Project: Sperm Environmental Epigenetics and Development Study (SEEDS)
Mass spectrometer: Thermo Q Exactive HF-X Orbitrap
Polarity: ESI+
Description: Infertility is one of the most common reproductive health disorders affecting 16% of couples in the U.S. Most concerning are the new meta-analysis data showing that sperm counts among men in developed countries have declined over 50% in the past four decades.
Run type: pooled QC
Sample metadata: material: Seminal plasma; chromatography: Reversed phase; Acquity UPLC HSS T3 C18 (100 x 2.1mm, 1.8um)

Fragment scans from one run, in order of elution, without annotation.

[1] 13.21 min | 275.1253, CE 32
- 84.9599 (100)
- 139.0753 (22)
- 161.1060 (22)
- 169.9660 (23)
- 206.8900 (29)
- 220.8839 (32)
- 229.0786 (23)
- 246.8501 (24)

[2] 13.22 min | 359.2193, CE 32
- 241.9203 (1)
- 309.1707 (3)
- 327.1852 (14)
- 341.1988 (8)
- 345.1966 (13)
- 359.2161 (100)

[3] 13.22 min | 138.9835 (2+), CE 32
- 58.0743 (83)
- 95.1657 (88)
- 217.0098 (100)

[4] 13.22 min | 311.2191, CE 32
- 80.9481 (2)
- 84.9601 (4)
- 96.9373 (2)
- 176.9866 (2)
- 208.8848 (3)
- 218.8688 (3)
- 225.0429 (4)
- 284.8801 (2)
- 296.9149 (4)
- 311.2209 (100)

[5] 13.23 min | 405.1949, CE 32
- 165.0233 (4)
- 183.0346 (5)
- 247.1045 (4)
- 265.1103 (3)
- 355.1578 (35)
- 355.2475 (3)
- 373.1684 (100)
- 374.1760 (3)
- 387.1755 (3)
- 391.1774 (17)

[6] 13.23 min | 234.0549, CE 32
- 72.9375 (23)
- 84.9595 (21)
- 90.9475 (39)
- 145.0493 (100)
- 156.0411 (25)
- 158.9727 (21)
- 173.0489 (22)
- 174.0520 (54)
- 202.0480 (99)
- 220.0312 (37)

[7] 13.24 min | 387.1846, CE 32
- 80.9477 (6)
- 265.1087 (4)
- 285.1450 (18)
- 355.1858 (100)
- 373.1695 (68)

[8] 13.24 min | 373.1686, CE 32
- 80.9484 (25)
- 147.8858 (29)
- 184.0043 (26)
- 355.1681 (100)

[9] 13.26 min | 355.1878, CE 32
- 80.9462 (78)
- 233.1036 (100)
- 302.7913 (89)

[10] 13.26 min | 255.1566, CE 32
- 84.9598 (100)
- 139.0724 (18)
- 164.9892 (23)
- 194.9998 (29)
- 208.9786 (39)
- 213.0107 (48)
- 222.9946 (59)
- 226.9825 (27)
- 241.0050 (44)
- 255.1561 (43)

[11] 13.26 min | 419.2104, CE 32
- 80.9482 (2)
- 202.1335 (3)
- 233.1078 (4)
- 357.2404 (100)
- 357.3428 (3)
- 359.2299 (2)
- 373.2281 (2)
- 375.2456 (4)
- 401.2047 (7)

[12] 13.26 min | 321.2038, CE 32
- 204.8722 (9)
- 206.8868 (11)
- 215.0962 (11)
- 216.8754 (9)
- 222.8831 (9)
- 233.1086 (9)
- 289.1217 (13)
- 303.2216 (19)
- 306.9417 (15)
- 321.2051 (100)

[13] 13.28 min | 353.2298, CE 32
- 353.0228 (1)
- 353.2297 (100)
- 353.4329 (1)

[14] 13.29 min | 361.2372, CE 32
- 80.9481 (52)
- 158.1902 (41)
- 179.0246 (39)
- 301.2167 (78)
- 343.2237 (100)

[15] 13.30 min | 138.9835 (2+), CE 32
- 55.6522 (92)
- 59.1446 (94)
- 66.1876 (96)
- 83.1758 (93)
- 94.6427 (96)
- 169.6224 (96)
- 173.7127 (94)
- 224.9985 (100)
- 227.7915 (100)
- 271.2061 (96)

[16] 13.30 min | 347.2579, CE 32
- 69.0702 (11)
- 105.0698 (11)
- 107.0859 (11)
- 117.0695 (11)
- 119.0854 (14)
- 131.0859 (21)
- 145.1012 (17)
- 303.2299 (24)
- 311.2368 (16)
- 329.2475 (100)

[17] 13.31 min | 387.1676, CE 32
- 173.0075 (3)
- 174.9910 (4)
- 189.0023 (4)
- 239.0537 (3)
- 268.2634 (63)
- 285.1497 (6)
- 355.1883 (27)
- 369.1991 (5)
- 385.1410 (2)
- 387.1626 (100)

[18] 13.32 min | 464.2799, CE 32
- 54.9128 (21)
- 80.9474 (39)
- 247.7664 (26)
- 364.8709 (28)
- 404.1267 (24)
- 464.2758 (100)

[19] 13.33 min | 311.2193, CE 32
- 84.9597 (1)
- 218.8673 (1)
- 225.0421 (1)
- 279.2120 (7)
- 296.9125 (1)
- 297.1354 (1)
- 311.2197 (100)

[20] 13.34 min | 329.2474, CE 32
- 98.9843 (100)
- 117.0706 (7)
- 129.0696 (5)
- 131.0849 (15)
- 145.1017 (7)
- 159.1179 (6)
- 174.9910 (14)
- 176.9901 (10)
- 282.9373 (6)
- 329.2498 (77)

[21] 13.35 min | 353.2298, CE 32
- 88.3014 (1)
- 353.2303 (100)

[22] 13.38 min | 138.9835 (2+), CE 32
- 102.7058 (100)
- 169.2410 (98)

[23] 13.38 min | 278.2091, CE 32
- 56.0610 (10)
- 80.9476 (11)
- 84.9595 (25)
- 90.9478 (15)
- 102.9499 (10)
- 190.8737 (12)
- 205.0015 (13)
- 205.9891 (21)
- 208.8796 (9)
- 278.2113 (100)

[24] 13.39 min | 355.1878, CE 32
- 73.0456 (2)
- 171.1077 (2)
- 285.1419 (6)
- 341.2342 (3)
- 355.1835 (100)

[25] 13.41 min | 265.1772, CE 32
- 84.9599 (9)
- 96.9385 (5)
- 146.9749 (6)
- 202.9873 (12)
- 220.9949 (15)
- 227.9531 (10)
- 232.9987 (8)
- 234.9603 (5)
- 251.0097 (7)
- 265.1801 (100)

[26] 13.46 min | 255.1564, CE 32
- 84.9598 (100)
- 164.9893 (23)
- 195.0000 (27)
- 196.9572 (15)
- 208.9784 (37)
- 213.0101 (47)
- 222.9945 (57)
- 226.9836 (30)
- 240.9392 (16)
- 241.0044 (38)

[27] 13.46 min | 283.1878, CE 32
- 80.9486 (7)
- 81.0710 (6)
- 84.9599 (25)
- 89.0605 (7)
- 95.0865 (6)
- 212.8622 (7)
- 241.0920 (6)
- 251.1625 (100)
- 269.8912 (6)
- 283.1890 (67)

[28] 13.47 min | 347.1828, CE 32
- 80.9476 (8)
- 206.9260 (5)
- 229.1781 (5)
- 233.0702 (8)
- 273.1099 (6)
- 291.1215 (9)
- 301.2608 (8)
- 311.2419 (5)
- 329.2478 (29)
- 347.1821 (100)

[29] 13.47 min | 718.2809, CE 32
- 80.9475 (62)
- 162.0769 (100)
- 286.0695 (96)
- 427.7352 (58)
- 460.5574 (53)
- 462.0895 (56)

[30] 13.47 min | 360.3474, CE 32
- 51.9028 (5)
- 88.0759 (13)
- 150.1132 (7)
- 298.3092 (14)
- 360.3445 (100)

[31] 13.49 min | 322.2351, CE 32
- 72.9377 (5)
- 84.9372 (4)
- 190.8741 (9)
- 208.8834 (18)
- 218.8689 (6)
- 220.8866 (4)
- 224.8798 (5)
- 290.2091 (100)
- 308.9361 (13)
- 322.2370 (94)

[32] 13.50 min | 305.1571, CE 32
- 67.9352 (10)
- 201.8667 (11)
- 202.8736 (31)
- 203.8802 (10)
- 218.8680 (43)
- 219.8745 (12)
- 220.8841 (50)
- 276.8533 (8)
- 290.9633 (13)
- 305.1586 (100)

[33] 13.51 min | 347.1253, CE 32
- 80.9473 (1)
- 222.9815 (1)
- 233.0687 (1)
- 324.3087 (1)
- 347.1205 (100)

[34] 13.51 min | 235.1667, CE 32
- 84.9595 (12)
- 106.9642 (7)
- 140.8953 (10)
- 158.9062 (7)
- 179.1062 (7)
- 188.9692 (5)
- 189.0441 (9)
- 206.9254 (13)
- 207.0592 (14)
- 235.1706 (100)

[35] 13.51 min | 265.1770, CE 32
- 84.9598 (6)
- 96.9380 (5)
- 146.9748 (7)
- 202.9868 (8)
- 220.9958 (15)
- 227.9529 (9)
- 232.9949 (6)
- 236.9563 (6)
- 237.0954 (7)
- 265.1802 (100)

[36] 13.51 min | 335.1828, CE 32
- 80.9483 (24)
- 193.0819 (30)
- 220.1068 (23)
- 299.2046 (73)
- 303.1408 (30)
- 317.2075 (100)

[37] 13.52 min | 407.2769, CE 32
- 135.6915 (2)
- 155.9604 (2)
- 184.3779 (1)
- 311.5150 (2)
- 389.2697 (7)
- 407.2790 (100)

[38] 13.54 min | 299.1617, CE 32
- 299.0379 (1)
- 299.1615 (100)
- 299.3199 (1)

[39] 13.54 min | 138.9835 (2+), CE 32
- 52.2808 (100)
- 54.6628 (97)
- 57.5498 (91)

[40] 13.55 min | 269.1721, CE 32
- 80.9480 (39)
- 84.9594 (40)
- 95.0850 (29)
- 173.0482 (45)
- 183.9139 (32)
- 210.9339 (100)
- 222.8998 (37)
- 228.9467 (45)
- 237.0786 (29)
- 237.1473 (70)

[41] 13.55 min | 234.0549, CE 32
- 55.9346 (28)
- 84.9600 (27)
- 90.9479 (35)
- 142.9792 (26)
- 145.0492 (92)
- 156.0407 (29)
- 174.0506 (85)
- 202.0483 (100)
- 218.1621 (94)
- 220.0327 (40)

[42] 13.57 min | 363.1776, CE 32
- 80.9482 (3)
- 116.0711 (4)
- 193.0479 (3)
- 331.1527 (6)
- 363.1757 (100)

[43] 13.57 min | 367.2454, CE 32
- 80.9479 (3)
- 99.0071 (1)
- 115.9352 (1)
- 149.1574 (2)
- 335.2260 (3)
- 338.9358 (2)
- 367.2465 (100)

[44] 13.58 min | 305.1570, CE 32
- 67.9345 (10)
- 201.8656 (13)
- 202.8734 (30)
- 203.8792 (9)
- 218.8688 (45)
- 219.8734 (16)
- 220.8841 (49)
- 276.8522 (7)
- 290.9649 (14)
- 305.1575 (100)

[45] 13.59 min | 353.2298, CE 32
- 80.9481 (2)
- 84.9594 (2)
- 181.0846 (2)
- 211.8787 (2)
- 212.8791 (2)
- 317.2012 (2)
- 335.2181 (2)
- 337.2063 (2)
- 353.2314 (100)

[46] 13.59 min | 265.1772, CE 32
- 72.9377 (57)
- 84.9597 (58)
- 146.9748 (68)
- 202.9841 (69)
- 206.8678 (40)
- 208.8821 (40)
- 220.9957 (100)
- 227.9502 (80)
- 232.9939 (53)
- 251.0082 (61)

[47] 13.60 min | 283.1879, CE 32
- 80.9476 (27)
- 84.9601 (68)
- 97.9906 (13)
- 153.0843 (13)
- 159.0142 (14)
- 238.8727 (17)
- 251.1621 (100)
- 255.8794 (24)
- 256.8829 (16)
- 269.8902 (18)

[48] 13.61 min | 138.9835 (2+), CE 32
- 66.3091 (100)
- 91.3201 (99)

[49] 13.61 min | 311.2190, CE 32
- 80.9478 (1)
- 84.9598 (2)
- 176.9840 (1)
- 208.8818 (1)
- 218.8674 (1)
- 225.0440 (1)
- 282.8463 (1)
- 284.8772 (1)
- 296.9147 (1)
- 311.2197 (100)

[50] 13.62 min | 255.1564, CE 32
- 84.9598 (100)
- 139.0738 (13)
- 164.9893 (21)
- 194.9994 (26)
- 196.9573 (16)
- 208.9788 (37)
- 213.0098 (53)
- 222.9944 (50)
- 226.9895 (27)
- 241.0053 (44)

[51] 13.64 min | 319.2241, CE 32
- 98.9842 (6)
- 201.8652 (6)
- 202.8730 (25)
- 203.8800 (6)
- 218.8680 (28)
- 219.8743 (9)
- 220.8841 (40)
- 287.1514 (6)
- 304.9435 (10)
- 319.2247 (100)

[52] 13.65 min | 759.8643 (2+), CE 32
- 397.8976 (10)
- 405.8771 (13)
- 435.9165 (11)
- 439.9167 (45)
- 453.9283 (13)
- 584.9005 (12)
- 596.8962 (14)
- 598.8911 (100)
- 599.8903 (34)
- 757.8741 (27)

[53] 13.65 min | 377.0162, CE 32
- 80.9479 (56)
- 148.8691 (38)
- 328.4007 (53)
- 349.4048 (100)

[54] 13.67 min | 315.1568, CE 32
- 282.9358 (31)
- 285.0264 (37)
- 297.3013 (59)
- 301.0611 (100)

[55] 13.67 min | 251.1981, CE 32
- 84.9596 (16)
- 98.9843 (75)
- 99.0805 (21)
- 161.0106 (45)
- 173.0117 (73)
- 206.9812 (20)
- 219.0166 (23)
- 219.0570 (16)
- 236.9905 (16)
- 251.1978 (100)

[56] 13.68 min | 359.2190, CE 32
- 50.9284 (6)
- 81.0697 (8)
- 157.0997 (7)
- 341.2118 (18)
- 350.1613 (6)
- 359.2224 (100)

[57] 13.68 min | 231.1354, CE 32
- 84.9597 (74)
- 105.0347 (37)
- 184.9522 (38)
- 185.0085 (29)
- 186.9109 (29)
- 187.0087 (41)
- 199.0228 (46)
- 201.0257 (41)
- 216.9256 (52)
- 217.0299 (100)

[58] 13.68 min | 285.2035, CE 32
- 80.9475 (15)
- 84.9597 (100)
- 197.8902 (16)
- 238.8727 (46)
- 256.8839 (38)
- 258.8758 (21)
- 271.8868 (14)

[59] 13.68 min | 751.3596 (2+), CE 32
- 124.3443 (20)
- 439.9174 (73)
- 440.9039 (23)
- 584.9011 (25)
- 596.8973 (29)
- 598.8806 (100)

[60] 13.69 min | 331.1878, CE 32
- 98.9844 (100)
- 174.9907 (18)
- 176.9878 (18)
- 207.1021 (13)

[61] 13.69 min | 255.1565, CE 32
- 84.9598 (100)
- 164.9882 (19)
- 195.0002 (26)
- 196.9572 (15)
- 208.9779 (39)
- 213.0099 (48)
- 222.9942 (57)
- 226.9898 (29)
- 241.0059 (39)
- 255.1573 (21)

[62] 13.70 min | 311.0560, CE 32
- 80.9478 (7)
- 84.9596 (7)
- 185.0414 (35)
- 186.0498 (7)
- 208.8822 (6)
- 218.8668 (5)
- 225.0434 (9)
- 294.0531 (100)
- 296.9135 (5)
- 311.0538 (92)

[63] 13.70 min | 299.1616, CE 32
- 84.9593 (71)
- 95.0855 (62)
- 254.8495 (96)
- 255.8619 (79)
- 270.8206 (61)
- 271.8552 (60)
- 283.0444 (78)
- 285.0299 (100)
- 285.1294 (57)
- 285.8647 (70)

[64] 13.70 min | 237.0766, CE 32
- 73.0466 (12)
- 80.9477 (13)
- 84.9599 (11)
- 99.0799 (20)
- 149.0598 (13)
- 197.9278 (20)
- 205.9878 (11)
- 208.0696 (22)
- 224.0636 (100)
- 224.9599 (14)

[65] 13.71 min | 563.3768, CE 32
- 80.9478 (8)
- 297.8817 (5)
- 449.0607 (4)
- 563.3770 (100)

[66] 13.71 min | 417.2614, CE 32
- 62.1800 (17)
- 90.0424 (19)
- 106.3306 (16)
- 417.2663 (100)

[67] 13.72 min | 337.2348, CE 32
- 201.8672 (7)
- 202.8745 (24)
- 208.8839 (14)
- 218.8674 (38)
- 220.8853 (25)
- 258.8648 (7)
- 290.9602 (12)
- 308.8963 (9)
- 322.9204 (12)
- 337.2378 (100)

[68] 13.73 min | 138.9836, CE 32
- 59.8099 (82)
- 80.9751 (96)
- 86.2775 (100)
- 93.6978 (91)

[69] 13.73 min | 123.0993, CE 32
- 59.9305 (11)
- 60.9383 (19)
- 76.9330 (11)
- 90.9035 (26)
- 90.9486 (17)
- 93.9357 (17)
- 94.9436 (11)
- 95.0488 (15)
- 106.9436 (100)
- 108.9593 (58)

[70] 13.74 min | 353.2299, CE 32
- 89.0655 (3)
- 141.8269 (3)
- 212.8722 (3)
- 353.2323 (100)

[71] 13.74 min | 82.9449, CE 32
- 55.0546 (100)
- 56.0498 (73)

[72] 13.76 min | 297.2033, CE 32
- 73.0468 (14)
- 84.9593 (20)
- 253.8650 (37)
- 265.0208 (33)
- 266.9980 (23)
- 268.8217 (30)
- 281.0518 (58)
- 283.0302 (100)
- 285.0448 (22)
- 297.2023 (25)

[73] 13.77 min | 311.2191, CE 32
- 80.9478 (2)
- 84.9601 (2)
- 146.9737 (1)
- 208.8839 (1)
- 218.8694 (2)
- 225.0435 (1)
- 236.8773 (1)
- 265.0176 (1)
- 296.9188 (2)
- 311.2204 (100)

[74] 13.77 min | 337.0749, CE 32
- 127.0364 (100)
- 129.0520 (32)
- 190.8747 (15)
- 202.8759 (25)
- 208.8863 (13)
- 218.8686 (50)
- 220.8857 (18)
- 290.9648 (18)
- 308.9789 (14)
- 322.9162 (11)

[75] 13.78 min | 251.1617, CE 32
- 98.9841 (100)
- 99.0805 (25)
- 143.0005 (20)
- 149.0249 (19)
- 161.0103 (57)
- 173.0119 (83)
- 206.9805 (35)
- 219.0172 (27)
- 236.9897 (27)
- 251.1608 (36)

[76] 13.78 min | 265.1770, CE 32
- 84.9598 (43)
- 146.9739 (58)
- 202.9839 (87)
- 208.8833 (46)
- 220.9480 (44)
- 220.9952 (100)
- 227.9523 (98)
- 232.9965 (62)
- 234.9604 (51)
- 251.0054 (46)

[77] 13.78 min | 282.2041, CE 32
- 84.9597 (10)
- 134.0983 (7)
- 188.2340 (6)
- 250.1784 (100)
- 252.2693 (12)
- 264.2727 (7)

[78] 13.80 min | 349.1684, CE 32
- 84.9598 (100)
- 102.9697 (5)
- 223.0263 (3)
- 272.9810 (5)
- 279.0898 (5)
- 317.1425 (36)
- 335.1531 (89)

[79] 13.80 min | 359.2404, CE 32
- 80.9484 (2)
- 82.9447 (3)
- 107.0845 (2)
- 113.9549 (2)
- 345.1438 (3)
- 356.1157 (2)
- 359.2395 (100)

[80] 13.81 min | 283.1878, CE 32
- 80.9480 (18)
- 84.9599 (100)
- 95.0855 (30)
- 238.8695 (21)
- 251.1770 (50)
- 255.8814 (26)
- 269.8917 (38)
- 283.1916 (54)

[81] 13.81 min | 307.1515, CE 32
- 80.9480 (42)
- 84.9595 (22)
- 202.8722 (27)
- 204.8754 (26)
- 220.8826 (48)
- 222.8832 (35)
- 260.8395 (21)
- 278.8525 (29)
- 292.9217 (21)
- 307.1561 (100)

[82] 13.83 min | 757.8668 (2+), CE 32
- 405.8727 (17)
- 439.9121 (38)
- 453.9189 (18)
- 584.9100 (23)
- 596.8936 (36)
- 598.8925 (100)
- 599.8976 (22)
- 612.9025 (21)
- 757.8771 (52)
- 916.8428 (32)

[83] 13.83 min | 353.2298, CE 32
- 80.9473 (5)
- 84.9588 (3)
- 106.9433 (3)
- 266.9826 (4)
- 274.9809 (4)
- 306.9414 (5)
- 353.2324 (100)

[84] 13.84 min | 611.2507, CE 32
- 136.9306 (58)
- 154.9415 (30)
- 192.9571 (27)
- 210.9680 (36)
- 228.9787 (15)
- 316.9960 (28)
- 431.1863 (25)
- 449.2002 (72)
- 467.2052 (20)
- 611.2452 (100)

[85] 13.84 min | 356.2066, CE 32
- 58.0650 (9)
- 73.0282 (6)
- 86.0963 (25)
- 134.1170 (11)
- 162.1117 (10)
- 165.0916 (14)
- 218.8661 (8)
- 233.1527 (7)
- 252.9817 (7)
- 356.2029 (100)

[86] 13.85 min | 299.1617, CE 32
- 84.9594 (5)
- 155.0385 (4)
- 253.8494 (5)
- 254.8593 (4)
- 255.8602 (7)
- 270.8138 (5)
- 283.0424 (5)
- 285.0254 (12)
- 299.1644 (100)

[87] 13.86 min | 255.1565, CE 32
- 84.9598 (100)
- 139.0721 (14)
- 164.9886 (26)
- 190.9682 (15)
- 194.9995 (25)
- 208.9782 (39)
- 213.0110 (48)
- 222.9942 (51)
- 226.9815 (25)
- 241.0049 (43)

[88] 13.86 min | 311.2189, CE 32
- 80.9476 (2)
- 82.9449 (1)
- 84.9600 (3)
- 96.9369 (1)
- 208.8846 (1)
- 218.8675 (1)
- 225.0441 (2)
- 284.8800 (1)
- 296.9163 (1)
- 311.2199 (100)

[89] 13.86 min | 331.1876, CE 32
- 57.0707 (15)
- 72.9350 (12)
- 80.9473 (14)
- 84.9600 (15)
- 95.0856 (14)
- 98.9846 (100)
- 174.9892 (13)
- 176.9890 (26)
- 295.1397 (16)
- 317.1534 (74)

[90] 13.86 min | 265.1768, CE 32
- 84.9604 (28)
- 146.9762 (14)
- 202.9868 (33)
- 206.8684 (14)
- 208.8836 (15)
- 220.9936 (42)
- 227.9516 (19)
- 236.9583 (19)
- 251.0062 (20)
- 265.1731 (100)

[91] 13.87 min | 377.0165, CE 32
- 76.1079 (50)
- 89.0931 (44)
- 278.9427 (53)
- 349.4098 (100)
- 359.2370 (53)

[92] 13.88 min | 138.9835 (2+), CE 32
- 69.4701 (100)

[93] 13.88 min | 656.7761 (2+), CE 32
- 109.0290 (15)
- 124.0164 (22)
- 142.0275 (20)
- 162.0767 (70)
- 243.0279 (26)
- 268.0580 (40)
- 286.0686 (95)
- 404.0992 (21)
- 447.1360 (100)
- 448.1227 (41)

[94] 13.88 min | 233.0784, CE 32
- 84.9598 (20)
- 99.0805 (10)
- 100.9908 (9)
- 155.0379 (26)
- 173.0487 (77)
- 191.0592 (14)
- 201.0449 (100)
- 205.0121 (11)
- 219.0270 (21)
- 219.0600 (8)

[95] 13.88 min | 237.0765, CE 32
- 80.9475 (13)
- 84.9598 (14)
- 99.0801 (14)
- 179.9173 (15)
- 180.9250 (13)
- 195.9117 (13)
- 197.9274 (13)
- 205.9898 (23)
- 208.0706 (13)
- 224.0641 (100)

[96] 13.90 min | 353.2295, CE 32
- 71.9776 (3)
- 73.0656 (7)
- 306.9472 (5)
- 324.9563 (3)
- 335.2132 (4)
- 353.2326 (100)

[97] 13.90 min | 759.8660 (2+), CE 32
- 405.8778 (15)
- 435.9238 (11)
- 439.9165 (34)
- 453.9318 (11)
- 584.9031 (11)
- 596.8976 (15)
- 598.8917 (100)
- 599.8940 (31)
- 612.9008 (9)
- 757.8643 (26)

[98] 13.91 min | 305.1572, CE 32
- 67.9349 (11)
- 201.8658 (14)
- 202.8739 (30)
- 203.8769 (10)
- 218.8687 (41)
- 219.8739 (12)
- 220.8841 (51)
- 276.8507 (9)
- 290.9623 (13)
- 305.1553 (100)

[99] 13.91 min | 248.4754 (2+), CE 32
- 80.9481 (20)
- 99.0806 (38)
- 170.9586 (28)
- 174.9017 (26)
- 184.8856 (25)
- 188.9693 (51)
- 202.8954 (95)
- 202.9845 (42)
- 220.9059 (100)
- 220.9938 (21)

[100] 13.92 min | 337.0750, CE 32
- 202.8734 (6)
- 208.8845 (3)
- 218.8684 (12)
- 220.8828 (8)
- 258.8647 (2)
- 290.9639 (4)
- 308.9029 (4)
- 308.9726 (3)
- 322.9266 (4)
- 337.0758 (100)

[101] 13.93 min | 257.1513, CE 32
- 80.9479 (33)
- 84.9597 (65)
- 196.9579 (17)
- 197.0127 (17)
- 197.9579 (22)
- 200.9248 (16)
- 216.9181 (13)
- 224.9149 (13)
- 242.9330 (100)
- 257.1494 (74)

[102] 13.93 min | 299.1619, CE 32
- 72.9370 (51)
- 84.9595 (58)
- 100.9505 (48)
- 215.1420 (48)
- 253.8460 (67)
- 255.8624 (70)
- 270.8170 (66)
- 283.0489 (55)
- 285.0282 (100)
- 285.8603 (70)

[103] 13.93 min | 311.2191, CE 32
- 80.9481 (3)
- 84.9602 (3)
- 96.9386 (1)
- 176.9862 (1)
- 220.8845 (1)
- 225.0457 (2)
- 265.0136 (1)
- 283.0294 (2)
- 293.2128 (2)
- 311.2236 (100)

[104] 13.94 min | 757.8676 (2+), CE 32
- 435.9250 (16)
- 439.9209 (34)
- 584.9083 (17)
- 596.8973 (36)
- 598.8894 (100)
- 599.8918 (27)
- 612.8992 (19)
- 757.8676 (48)
- 916.8434 (35)
- 917.8223 (15)

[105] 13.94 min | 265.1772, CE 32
- 84.9597 (47)
- 146.9747 (49)
- 202.9858 (45)
- 208.8837 (40)
- 220.9942 (84)
- 227.9513 (100)
- 232.9960 (33)
- 234.9583 (50)
- 237.9094 (45)
- 251.0066 (39)

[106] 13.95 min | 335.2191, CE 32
- 98.9843 (1)
- 216.8718 (1)
- 239.8727 (1)
- 299.1991 (2)
- 303.1417 (1)
- 317.2078 (2)
- 335.2173 (100)

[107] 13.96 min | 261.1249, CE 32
- 84.9599 (2)
- 135.0124 (4)
- 153.0248 (2)
- 186.9285 (1)
- 201.0429 (1)
- 220.8819 (1)
- 228.9363 (1)
- 233.1072 (1)
- 247.0506 (1)
- 261.1285 (100)

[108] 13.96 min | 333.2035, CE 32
- 84.9596 (3)
- 91.0542 (3)
- 202.8725 (4)
- 218.8686 (7)
- 220.8831 (3)
- 224.0641 (2)
- 277.1051 (7)
- 285.2813 (2)
- 315.1943 (5)
- 333.2079 (100)

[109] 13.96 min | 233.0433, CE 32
- 84.9598 (19)
- 99.0804 (9)
- 100.9912 (8)
- 155.0381 (26)
- 173.0486 (79)
- 189.0167 (8)
- 191.0594 (15)
- 201.0449 (100)
- 205.0099 (13)
- 219.0196 (24)

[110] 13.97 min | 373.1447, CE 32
- 80.9474 (9)
- 302.8011 (14)
- 314.8856 (8)
- 327.1007 (22)
- 341.9975 (8)
- 345.1143 (100)
- 363.1256 (36)

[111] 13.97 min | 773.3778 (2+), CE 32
- 439.9189 (38)
- 584.9139 (25)
- 596.8991 (21)
- 598.8911 (100)
- 599.8884 (30)
- 612.8902 (18)
- 757.8680 (38)
- 758.8567 (16)
- 916.8513 (35)
- 917.8340 (18)

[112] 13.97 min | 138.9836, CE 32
- 52.0210 (73)
- 56.9844 (100)
- 94.9410 (82)
- 96.9650 (88)
- 98.1364 (83)
- 100.0102 (92)
- 109.0639 (78)
- 111.0251 (82)
- 118.8578 (75)
- 134.0954 (79)

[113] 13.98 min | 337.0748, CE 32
- 202.8746 (7)
- 208.8838 (3)
- 218.8674 (12)
- 220.8832 (8)
- 230.8681 (3)
- 290.9605 (5)
- 308.9041 (4)
- 308.9706 (5)
- 322.9087 (2)
- 337.0758 (100)

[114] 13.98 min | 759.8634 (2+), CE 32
- 397.9050 (10)
- 405.8746 (10)
- 439.9156 (37)
- 440.9167 (10)
- 453.9248 (10)
- 584.9081 (12)
- 598.8911 (100)
- 599.8906 (35)
- 600.8937 (13)
- 757.8615 (23)

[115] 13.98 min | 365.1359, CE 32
- 80.9476 (3)
- 202.8729 (4)
- 214.0146 (1)
- 218.8675 (8)
- 220.8836 (4)
- 318.9206 (3)
- 329.2491 (3)
- 336.9330 (14)
- 347.2543 (2)
- 365.1346 (100)

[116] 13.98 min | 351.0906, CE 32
- 202.8725 (45)
- 218.8683 (49)
- 220.8843 (42)
- 258.8664 (10)
- 274.9817 (17)
- 304.9409 (45)
- 319.2230 (11)
- 322.9562 (57)
- 337.1318 (14)
- 351.0912 (100)

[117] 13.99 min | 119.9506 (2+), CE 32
- 55.9348 (8)
- 58.9428 (16)
- 74.9376 (10)
- 75.9452 (8)
- 88.9529 (15)
- 91.9400 (18)
- 92.9482 (14)
- 104.9483 (100)
- 106.9638 (75)
- 122.9586 (11)

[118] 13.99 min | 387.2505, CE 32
- 80.9474 (15)
- 121.1211 (8)
- 172.2136 (8)
- 217.2445 (8)
- 302.7900 (8)
- 345.1158 (11)
- 387.2563 (100)
